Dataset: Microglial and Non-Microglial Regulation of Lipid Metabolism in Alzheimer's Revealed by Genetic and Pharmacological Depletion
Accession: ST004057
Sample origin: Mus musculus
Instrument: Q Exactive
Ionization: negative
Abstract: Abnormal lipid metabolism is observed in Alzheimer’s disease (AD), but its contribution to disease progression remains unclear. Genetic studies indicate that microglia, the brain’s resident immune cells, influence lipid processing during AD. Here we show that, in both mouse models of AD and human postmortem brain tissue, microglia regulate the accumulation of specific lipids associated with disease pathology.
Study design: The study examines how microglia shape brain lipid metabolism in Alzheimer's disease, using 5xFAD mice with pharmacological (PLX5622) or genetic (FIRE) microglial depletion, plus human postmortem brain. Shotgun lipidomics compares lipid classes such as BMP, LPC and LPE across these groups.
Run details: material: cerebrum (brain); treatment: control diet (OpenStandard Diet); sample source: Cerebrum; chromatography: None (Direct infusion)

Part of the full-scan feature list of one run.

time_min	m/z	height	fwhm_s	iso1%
0.06	781.952	3.5e4	4	-
0.07	668.947	4.4e4	4	-
0.08	886.939	2.7e4	5	-
0.09	786.928	4.5e4	5	-
0.09	836.923	3.2e4	3	-
0.09	593.307	3.2e4	5	-
0.09	621.339	3.1e4	6	-
0.09	570.947	2.4e4	4	-
0.10	623.281	3.6e4	6	-
0.10	744.626	3.5e4	7	-
0.11	825.434	4.9e4	2	-
0.11	561.253	3.9e4	2	-
0.11	691.417	3.7e4	5	-
0.11	729.633	3.3e4	4	-
0.11	624.971	3.2e4	3	-
0.16	659.402	4.6e4	6	-
0.16	668.947	4.5e4	3	-
0.16	792.439	4.4e4	4	-
0.16	746.947	4.1e4	3	-
0.16	631.370	3.4e4	5	-
0.16	654.962	3.2e4	3	-
0.18	618.319	5.0e4	4	-
0.19	758.678	4.7e4	7	-
0.19	643.332	4.6e4	7	-
0.19	812.537	4.5e4	7	-
0.19	683.936	4.3e4	5	-
0.19	729.404	3.7e4	7	-
0.19	786.709	2.9e4	5	-
0.20	628.909	5.0e4	3	-
0.20	631.383	4.8e4	15	-
0.20	707.945	4.5e4	5	-
0.20	986.934	4.5e4	3	-
0.20	699.949	4.2e4	4	-
0.20	728.630	3.9e4	11	-
0.20	731.649	3.6e4	5	-
0.20	925.425	3.3e4	3	-
0.20	607.359	2.9e4	7	-
0.21	589.285	4.4e4	8	-
0.21	772.946	2.7e4	6	-
0.23	951.423	3.5e4	7	-
